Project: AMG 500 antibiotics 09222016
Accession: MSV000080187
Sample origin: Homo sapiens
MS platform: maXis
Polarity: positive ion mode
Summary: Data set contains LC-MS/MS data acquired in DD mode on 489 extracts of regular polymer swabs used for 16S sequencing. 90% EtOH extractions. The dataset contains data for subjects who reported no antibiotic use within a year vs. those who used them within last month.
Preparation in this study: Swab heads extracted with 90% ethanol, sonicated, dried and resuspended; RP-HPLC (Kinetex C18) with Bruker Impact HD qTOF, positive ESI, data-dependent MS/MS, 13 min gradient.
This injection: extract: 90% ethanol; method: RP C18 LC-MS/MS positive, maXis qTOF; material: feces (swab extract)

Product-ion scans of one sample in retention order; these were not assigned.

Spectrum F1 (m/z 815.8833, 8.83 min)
97.0861 1
99.0074 7
267.2304 2
311.3651 100
312.3689 20
313.3708 3
385.4345 10
386.4370 1
435.4568 3
811.8486 1
812.8585 2

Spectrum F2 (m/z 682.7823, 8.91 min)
81.0875 5
95.1065 8
121.1280 5
250.3102 8
262.3097 30
263.2978 9
280.3246 30
281.3324 6
298.3357 12
311.3591 19
316.3507 6
384.4623 6
385.4684 5
628.7493 5
646.7636 18
647.7610 7
664.7678 100
665.7715 47
666.7773 5
679.6060 4
680.7470 10
682.7819 77

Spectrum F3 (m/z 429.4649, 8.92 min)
137.1250 3
149.1284 5
163.1460 13
165.1263 57
166.1299 6
175.1492 3
177.1284 10
179.1455 3
187.1520 2
191.1473 8
201.1700 2
205.1650 9
219.1844 4
233.2033 4
275.2610 3
289.2799 2
303.2977 3
373.3903 2
401.4259 3
411.4498 2
427.4471 4
429.4644 100

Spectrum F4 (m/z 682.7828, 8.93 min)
81.0892 6
83.1051 6
91.0772 7
121.1283 8
135.1460 7
262.3097 37
263.2940 5
268.3229 6
280.3232 53
281.3248 5
283.3219 5
298.3386 20
311.3634 19
384.4669 4
426.4908 5
628.7352 7
646.7516 15
647.7595 13
664.7669 100
665.7697 36
666.7696 13
682.7810 67

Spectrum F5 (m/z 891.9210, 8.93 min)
283.3234 80
284.3285 16
285.3286 2
311.3610 100
312.3637 17
313.3647 3
339.3990 6
340.4010 2
415.4268 1
887.8804 3
888.8755 3

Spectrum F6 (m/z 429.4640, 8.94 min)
85.1204 2
121.1268 2
135.1095 3
137.1259 4
149.1276 6
163.1463 9
165.1258 52
166.1306 4
175.1489 3
177.1283 9
179.1440 4
191.1468 7
205.1664 10
219.1839 4
233.2027 4
247.2222 2
261.2412 3
289.2768 2
303.2957 3
411.4514 2
427.4467 2
429.4633 100

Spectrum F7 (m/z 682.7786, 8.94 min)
81.0877 6
83.1043 7
95.1047 6
96.1002 4
109.1241 4
133.1299 9
137.1659 4
262.3079 32
263.3043 11
280.3236 35
281.3241 10
298.3369 20
299.3429 4
311.3571 15
384.4609 8
426.4845 5
628.7384 7
646.7491 19
664.7646 100
665.7699 51
666.7640 7
682.7776 61

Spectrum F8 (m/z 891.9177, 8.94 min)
283.3231 90
284.3269 17
285.3304 2
297.3406 2
311.3604 100
312.3648 24
313.3723 3
339.3976 6
340.4002 2
355.3975 1
443.4713 1
609.4091 1
887.7479 2
887.8716 5
888.8639 3

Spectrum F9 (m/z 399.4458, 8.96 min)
81.0900 2
83.0673 4
83.1025 2
95.1074 3
97.0870 21
105.0678 3
109.0880 30
110.0904 2
123.1073 4
135.1445 4
159.1534 1
163.1859 1
165.1024 2
184.1635 2
201.2083 2
221.2709 2
241.2378 2
297.3106 2
381.4275 4
397.4283 11
397.4669 2
399.4462 100

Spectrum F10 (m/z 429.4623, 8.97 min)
85.1193 3
95.1048 2
135.1075 3
137.1247 3
149.1271 8
163.1451 11
165.1254 57
166.1293 5
175.1473 3
177.1284 10
179.1440 5
191.1456 7
203.1492 9
205.1650 9
219.1816 5
233.2018 3
303.2951 3
359.3686 2
401.4239 2
411.4457 3
427.4473 4
429.4618 100

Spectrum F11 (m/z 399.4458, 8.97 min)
79.0712 2
83.0672 4
93.0885 2
95.1055 4
97.0850 25
109.0874 37
110.0906 2
111.1433 2
123.1051 6
133.1289 3
145.1332 2
147.1474 2
149.1648 2
163.1474 2
173.1655 2
189.1993 2
191.1834 2
381.4307 5
382.4441 2
397.4286 4
397.4637 3
399.4459 100

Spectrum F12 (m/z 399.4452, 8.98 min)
81.0876 1
83.0669 2
95.1070 1
97.0852 23
109.0878 27
109.1245 1
110.0909 1
119.1088 1
123.1069 3
123.1412 1
133.1278 1
135.1428 2
147.1490 1
159.1488 1
217.2031 1
241.2451 1
255.2708 1
381.4299 6
382.4342 1
397.4240 1
397.4658 2
399.4445 100

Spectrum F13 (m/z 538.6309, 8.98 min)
79.0695 1
81.0883 1
82.0834 2
95.1060 1
107.1058 2
121.1266 1
236.2887 2
253.3169 1
256.3183 1
264.3226 100
265.3255 21
266.3277 2
274.2339 2
282.3362 14
283.3440 1
299.3698 1
502.6038 4
503.6065 2
520.6157 21
521.6221 10
522.6154 2
538.6340 2

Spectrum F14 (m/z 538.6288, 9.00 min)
79.0720 1
82.0833 3
95.1038 2
96.1011 1
107.1095 1
109.1255 1
121.1269 1
236.2862 1
256.3134 3
264.3225 100
265.3256 17
281.3528 1
282.3365 13
283.3385 2
299.3625 1
490.5981 2
502.6015 5
503.6052 2
520.6158 29
521.6176 9
522.6229 2

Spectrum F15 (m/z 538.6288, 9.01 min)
81.0872 1
83.1024 1
95.1051 1
211.2483 1
236.2834 2
252.3181 5
256.3169 1
264.3218 100
265.3259 15
266.3297 2
282.3368 15
283.3375 4
299.3705 1
490.5968 2
502.5986 7
503.6049 3
520.6141 37
521.6202 11
522.6252 3

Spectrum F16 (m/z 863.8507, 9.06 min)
117.1157 2
227.2444 14
228.2485 3
255.2812 100
256.2849 13
257.2913 2
283.3184 94
284.3219 16
285.3261 2
311.3561 15
312.3630 4
415.4259 2
431.2723 4
433.3268 2
445.2926 3
459.3072 3
460.3163 3
461.3257 2
533.3630 4
593.3886 2
860.9230 8
861.9229 6

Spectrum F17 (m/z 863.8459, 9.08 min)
227.2455 23
228.2461 4
255.2820 100
256.2856 17
283.3178 91
284.3214 22
299.3159 2
311.3545 24
312.3575 3
431.2711 6
433.3240 4
445.2931 5
446.2969 3
447.3076 3
459.3071 3
460.3128 6
461.3179 4
505.3175 3
533.3635 6
593.3806 3
860.9213 9
861.9288 5

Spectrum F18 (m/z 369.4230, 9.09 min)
79.0706 12
81.0862 22
83.1016 27
105.0892 32
108.1119 11
109.1260 28
110.1266 10
111.1378 18
121.1216 12
123.1375 19
133.1267 14
135.1411 40
147.1462 24
159.1503 10
161.1631 60
162.1692 15
165.2013 11
175.1845 13
201.2037 10
259.2939 13
287.3320 16
369.4251 100

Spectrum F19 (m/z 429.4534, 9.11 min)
85.1180 3
97.1200 2
121.0880 3
135.1055 2
136.1132 3
137.1224 6
149.1235 7
163.1417 9
164.1141 9
165.1219 100
166.1252 8
175.1443 3
177.1241 7
187.1465 2
191.1431 5
205.1602 8
219.1801 5
233.1979 3
247.2133 2
289.2699 3
411.4409 2
429.4531 73

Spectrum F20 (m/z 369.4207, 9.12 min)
81.0849 8
93.0860 7
95.1039 21
105.0886 9
107.1053 11
109.1226 18
119.1076 9
121.1228 8
123.1413 9
133.1248 10
135.1422 18
147.1436 34
149.1593 10
161.1623 34
175.1802 15
201.2024 7
203.2158 7
215.2227 13
229.2375 8
233.2708 10
287.3239 7
369.4211 100

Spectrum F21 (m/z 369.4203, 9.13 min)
81.0859 19
95.1024 20
109.1218 20
119.1078 8
121.1251 15
123.1400 9
133.1256 18
135.1439 28
147.1446 40
149.1592 8
159.1438 7
161.1626 38
165.1933 7
173.1637 6
175.1809 11
203.2183 6
215.2202 12
217.2351 7
219.2499 6
257.2752 11
287.3302 10
369.4193 100

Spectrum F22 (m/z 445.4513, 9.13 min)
81.0867 21
83.1011 29
97.1187 23
108.1091 21
109.1220 53
119.1086 29
123.1401 35
133.1291 20
139.1003 100
155.1066 20
163.1772 50
165.0858 20
165.1219 25
193.1572 20
217.2400 21
249.3006 27
289.3422 38
307.3471 33
417.4488 54
427.4374 35
443.5120 21
445.4493 93

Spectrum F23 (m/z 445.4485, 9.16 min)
83.1013 55
95.1034 48
97.1171 29
121.0883 26
137.0852 25
137.1282 21
138.0921 20
139.1010 80
149.1602 47
151.1011 29
164.1822 26
165.0869 53
165.1198 53
167.2134 21
191.1401 38
289.3434 41
307.3594 69
404.4257 38
417.4480 37
427.4290 25
443.5340 21
445.4450 100

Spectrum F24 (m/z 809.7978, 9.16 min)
81.0881 1
117.1134 1
122.1336 1
123.1404 1
170.1213 1
181.1921 1
252.3115 1
254.3144 1
264.3152 5
283.3193 5
311.3463 3
312.3528 2
425.4062 1
582.4595 1
614.7019 1
632.7450 1
653.5939 1
742.8976 1
794.8492 1
806.7765 1
806.8441 1
809.7969 100

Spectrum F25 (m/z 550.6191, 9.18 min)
81.0864 12
86.0773 4
112.0954 4
119.1078 8
121.1229 4
133.1286 4
143.1123 6
159.1455 5
218.1949 4
237.2122 4
238.2568 4
256.2742 6
260.0244 4
264.3111 5
265.3185 6
266.3099 4
360.7505 5
379.4361 6
380.4433 4
396.4568 6
465.5670 5
550.6184 100

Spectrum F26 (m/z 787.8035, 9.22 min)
165.1200 5
239.2140 1
283.3119 95
284.3167 16
311.3484 100
312.3515 22
313.3535 2
356.3129 4

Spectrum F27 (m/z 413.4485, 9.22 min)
81.0825 3
97.0829 17
98.1210 4
109.0843 32
121.1263 4
123.1047 7
125.1541 4
129.9981 5
135.1356 4
171.1420 4
186.1536 4
191.2110 3
215.1824 4
239.8832 4
241.2409 4
258.2779 4
313.3473 3
326.3593 3
395.4309 9
411.3928 5
411.4341 42
413.4502 100

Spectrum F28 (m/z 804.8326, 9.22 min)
95.1054 1
123.1386 1
137.1566 2
231.2406 1
247.2825 2
283.3128 100
284.3144 18
285.3211 4
311.3073 2
311.3481 89
312.2916 1
312.3505 16
399.4137 1
415.4147 1
525.4624 3
553.4863 2
611.6156 1
638.7542 1
753.5680 1
788.7925 1
802.7665 1
804.8360 21

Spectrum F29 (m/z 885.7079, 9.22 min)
297.3349 24
311.3497 34
312.3580 10
417.2417 10
418.2837 9
445.2781 12
446.2880 10
447.2914 9
473.2808 23
474.2933 14
475.2990 12
476.3063 10
519.3270 18
547.3302 72
548.3364 27
549.3416 9
579.3597 21
606.3537 13
607.3588 100
608.3696 27
609.3690 14
885.7059 94

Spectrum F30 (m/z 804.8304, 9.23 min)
85.1149 1
95.1011 1
111.1348 2
151.1729 1
163.1778 1
167.0970 1
283.3108 100
284.3148 24
285.3152 1
309.3431 1
311.3484 91
312.3511 20
313.3566 1
525.4612 1
553.5055 2
559.5658 1
737.6893 1
804.8329 34

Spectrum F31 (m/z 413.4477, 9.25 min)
81.0854 2
95.0656 1
97.0816 15
109.0833 24
110.0857 4
119.1044 2
123.1025 2
123.1376 3
124.1050 1
131.1117 1
185.1626 1
199.1823 1
203.1782 1
205.1943 1
217.1933 3
221.1751 1
260.2554 1
275.3175 2
289.3456 1
395.4347 4
411.4329 11
413.4476 100

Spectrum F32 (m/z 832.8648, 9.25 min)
81.0897 1
89.0753 2
137.1533 1
181.1317 1
255.2745 8
264.3127 1
282.3000 1
283.2127 1
283.3127 37
284.3124 6
309.3334 3
311.3508 19
312.3496 4
313.3532 3
417.3260 1
503.4127 1
695.5889 1
814.9130 1
829.7549 1
829.8203 2
830.4996 1
832.8660 100

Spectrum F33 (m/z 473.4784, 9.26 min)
97.1178 7
99.0006 2
111.1376 4
119.1054 2
125.1505 3
137.1202 13
138.1219 2
147.1055 5
149.1190 7
159.1514 3
164.1102 2
165.1183 64
166.1213 5
189.1118 2
189.1587 5
207.1366 100
208.1393 5
314.2629 2
430.4516 3
431.4574 4
455.4599 4
473.4773 9

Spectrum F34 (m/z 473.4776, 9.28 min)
83.1008 4
97.1176 5
111.1360 2
117.0139 2
119.1029 2
125.1531 2
135.1035 3
136.1104 3
137.1171 6
147.1064 2
149.1217 11
153.1165 4
165.1186 48
166.1223 4
189.1564 2
195.1346 4
207.1033 2
207.1357 100
208.1395 7
430.4590 3
431.4609 8
473.4759 8

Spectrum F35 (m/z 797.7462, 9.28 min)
133.1068 1
137.1271 1
191.1751 1
197.1086 1
255.2731 3
256.1823 1
256.2753 1
271.2304 1
280.3129 1
283.3073 4
311.3414 2
312.3557 1
357.3035 1
775.7488 1
779.5881 1
785.1433 1
793.7835 5
794.7867 8
795.7703 2
797.7427 100

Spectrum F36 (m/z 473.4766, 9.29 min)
83.1006 4
85.1147 2
97.1186 3
99.0002 2
111.1363 4
119.1053 4
125.1544 2
135.1033 2
137.1161 4
147.1023 2
149.1198 5
153.1153 3
165.1181 32
166.1230 5
195.1336 5
207.1354 100
208.1393 15
430.4522 4
431.4580 8
432.4617 2
455.4536 3
473.4784 12

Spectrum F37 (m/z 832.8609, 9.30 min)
87.0590 3
89.0734 2
134.1149 2
137.0834 2
227.2422 3
255.2738 5
256.2718 2
265.3029 3
266.3245 2
269.2878 4
283.3090 27
284.3159 10
297.3265 4
310.3282 2
311.3427 30
312.3538 6
474.5060 2
518.6219 2
668.7620 5
780.0265 2
830.7892 2
832.8618 100

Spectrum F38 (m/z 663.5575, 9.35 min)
147.1397 7
233.0716 4
251.0849 21
252.0866 4
307.1581 5
327.1292 53
328.1308 9
363.2325 3
383.2007 51
384.2069 7
439.2709 100
440.2754 25
441.2738 3
495.3436 73
496.3453 27
497.3493 6
551.4169 31
552.4200 16
607.4850 79
608.4890 29
609.4901 5
663.5553 85

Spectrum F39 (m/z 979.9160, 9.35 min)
133.1047 1
255.2714 19
256.2764 5
283.3069 100
284.3108 18
285.3167 1
311.3433 21
312.3487 4
327.3380 2
339.3784 1
415.4065 1

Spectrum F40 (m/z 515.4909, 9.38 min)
85.1155 2
89.0196 11
90.0235 4
97.1184 1
105.0171 2
115.0380 15
143.0374 100
144.0421 3
145.0320 5
149.1452 3
161.0511 13
162.0525 3
179.0606 3
180.0693 1
247.1276 1
329.2648 13
330.2625 2
500.6043 2
512.5774 2
513.5023 2
513.5440 1

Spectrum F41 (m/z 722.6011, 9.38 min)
251.0874 11
307.1529 2
327.1268 40
328.1276 3
383.1986 19
384.2059 4
439.2695 50
440.2769 14
495.3395 90
496.3462 22
497.3502 7
551.4116 18
552.4180 4
594.5422 3
607.4839 33
608.4839 8
663.5544 100
664.5580 51
665.5656 8
685.5341 7
686.5433 9
719.6370 6

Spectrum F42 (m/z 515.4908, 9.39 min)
75.0377 1
85.1136 1
86.1166 1
89.0194 21
105.0166 2
115.0383 12
143.0372 100
144.0415 5
145.0327 4
146.0416 1
161.0499 11
162.0537 2
178.9802 1
179.0561 2
256.2980 1
329.2681 10
330.2657 1

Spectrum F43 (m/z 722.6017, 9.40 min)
147.1400 4
251.0860 16
311.3375 3
327.1287 41
328.1320 6
383.2002 13
439.2682 61
440.2724 16
495.3412 100
496.3467 25
497.3442 3
551.4092 29
552.4187 9
594.5421 4
607.4758 21
608.4928 13
663.5533 91
664.5517 35
665.5629 10
685.5411 10
686.5343 5
720.6367 4

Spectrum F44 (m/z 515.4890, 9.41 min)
89.0191 25
115.0377 9
133.0534 2
143.0369 100
144.0371 4
145.0329 5
161.0497 14
162.0530 2
179.0653 2
283.3089 1
329.2643 10
330.2679 4

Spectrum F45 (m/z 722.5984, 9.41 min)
311.3387 7
327.1258 36
328.1274 6
383.1966 14
384.2055 8
439.2698 33
440.2694 20
495.3384 68
496.3441 25
497.3433 7
551.4124 17
552.4196 10
594.5369 10
607.4849 16
608.4834 11
663.5537 100
664.5571 44
665.5465 7
685.5524 14
686.5587 6
719.6251 8
720.6395 7

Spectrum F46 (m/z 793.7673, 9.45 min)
81.0843 2
89.0718 1
109.1164 1
114.0748 1
125.1526 1
149.9783 1
161.1432 2
165.1108 1
185.1803 2
197.1199 1
212.1458 1
236.2720 2
283.2816 1
311.3399 5
337.3592 1
481.3914 1
483.4225 1
509.5961 2
657.6230 2
765.6026 1
791.6513 1
793.7646 100

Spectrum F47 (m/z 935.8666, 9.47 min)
123.1326 2
133.1056 1
238.2943 1
247.0516 1
255.2675 31
256.2701 7
281.2828 3
283.3021 100
284.3049 18
285.3102 3
311.2732 1
311.3402 33
312.3459 7
371.3685 2
387.3710 1
399.4081 2
415.3961 2
434.2723 1
485.4443 2
522.5906 2
807.1698 1

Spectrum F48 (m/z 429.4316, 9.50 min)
91.0668 4
109.1183 3
115.0678 1
121.0801 2
122.0922 8
125.0764 3
135.0943 3
137.1138 8
163.0961 6
165.1141 100
166.1144 18
167.0928 5
167.1199 4
177.1104 2
177.1322 4
206.1486 4
207.2628 2
217.1423 4
429.4294 12

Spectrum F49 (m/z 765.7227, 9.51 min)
151.0949 1
175.1740 1
197.1039 1
229.2394 1
236.2702 1
283.3027 3
284.3014 1
285.3091 1
311.3358 1
366.2962 1
374.3716 1
425.3708 1
481.4099 1
505.3755 1
509.4457 1
757.6436 1
763.6974 1
763.7733 1
765.7236 100

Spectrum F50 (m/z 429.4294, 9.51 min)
77.0476 7
81.0815 6
103.0519 6
109.1197 9
117.0819 6
122.0915 8
131.0639 7
136.1073 7
137.1155 7
165.1120 100
166.1133 21
179.1306 7
180.1383 8
192.1325 8
197.1037 7
203.1344 6
205.1528 14
207.1289 7
275.2371 5
408.4376 8
427.4719 6
429.4317 5

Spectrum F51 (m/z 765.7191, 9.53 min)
93.0847 1
149.1494 1
203.1382 1
213.1132 1
280.2979 1
281.1423 1
283.3027 2
284.3091 1
311.2020 1
311.3342 1
312.3399 1
481.4185 1
509.2963 1
521.5822 1
633.0001 1
667.8885 1
689.3693 1
762.7352 1
763.1268 1
765.7208 100

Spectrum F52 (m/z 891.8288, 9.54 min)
255.2638 14
256.2734 1
283.3000 100
284.3049 19
285.3144 1
311.3342 21
312.3385 3
327.3286 1
415.3908 1

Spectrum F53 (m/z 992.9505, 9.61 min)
81.0393 2
133.1019 4
161.1549 2
175.1526 2
236.1656 2
283.2691 2
283.2947 6
284.2739 1
297.3208 3
298.3138 2
301.1595 1
309.3136 3
311.3316 47
312.3356 13
312.9964 2
313.3353 2
314.1364 2
339.3661 3
367.4050 2
443.4167 2
737.5815 2
992.9531 100

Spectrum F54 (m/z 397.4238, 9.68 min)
83.0934 16
95.0950 8
121.1135 9
124.1273 14
137.1124 11
145.1170 8
147.1332 21
148.1378 11
149.1512 20
161.1484 12
175.1647 8
191.1948 8
203.1981 12
207.2319 8
215.2010 8
219.2335 8
229.2109 7
235.2618 11
243.2366 21
256.2789 10
262.2920 7
397.4226 100

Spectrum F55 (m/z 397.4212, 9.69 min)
85.1100 11
93.0798 11
109.1070 20
119.0943 13
135.1152 11
145.1175 11
147.1319 45
148.1340 14
149.1435 13
161.1456 40
179.2059 15
201.1857 20
202.1815 12
205.2285 18
233.2509 12
235.2660 13
243.2364 26
247.2632 18
258.2546 28
261.2816 12
287.3002 12
397.4236 100

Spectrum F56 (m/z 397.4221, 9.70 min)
97.1095 6
105.0834 6
107.0947 9
119.1005 16
121.1107 10
123.1311 6
135.1304 5
139.1605 6
147.1310 29
161.1452 23
162.1527 5
175.1679 5
176.1653 7
177.1814 10
193.2106 5
201.1818 9
231.2372 5
243.2415 7
275.2962 5
287.3027 12
327.3542 6
397.4212 100

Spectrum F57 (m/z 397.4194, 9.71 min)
93.0819 22
109.1130 31
115.1494 11
119.0967 19
133.1164 11
135.1314 25
147.1303 27
154.1795 13
161.1424 11
162.1516 10
175.1668 12
189.1799 13
201.1882 12
215.2005 22
217.2144 14
229.2135 18
230.2200 11
247.2682 12
257.2481 24
261.2840 12
271.2727 10
397.4212 100

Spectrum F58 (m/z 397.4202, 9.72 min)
81.0781 12
85.1105 10
95.0944 35
109.1122 26
119.0977 9
121.1173 12
123.1320 10
135.1309 12
147.1324 27
149.1481 16
161.1462 55
175.1639 17
179.1954 9
199.1504 13
201.1855 15
203.2039 10
207.2282 9
217.2120 8
229.2083 10
261.2783 20
315.3289 9
397.4188 100

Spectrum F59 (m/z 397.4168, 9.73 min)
81.0810 22
83.0957 12
97.1091 20
109.1069 12
119.0933 18
121.1124 14
123.1261 10
133.1122 8
135.1304 29
161.1457 28
165.1805 7
175.1713 6
189.1778 7
203.1956 16
215.2025 10
257.2441 11
287.3098 11
299.3055 10
301.3134 18
327.3307 6
329.3544 6
397.4211 100

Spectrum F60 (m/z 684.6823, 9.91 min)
83.0906 8
93.0756 7
252.2774 14
253.2845 7
254.2941 16
264.2819 40
265.2664 9
270.2935 8
275.2185 5
282.2468 5
282.2945 51
283.2959 6
300.3078 21
318.3156 6
385.4142 7
619.6547 6
648.6530 11
666.5930 7
666.6754 100
667.6748 29
668.6854 13
684.6898 70
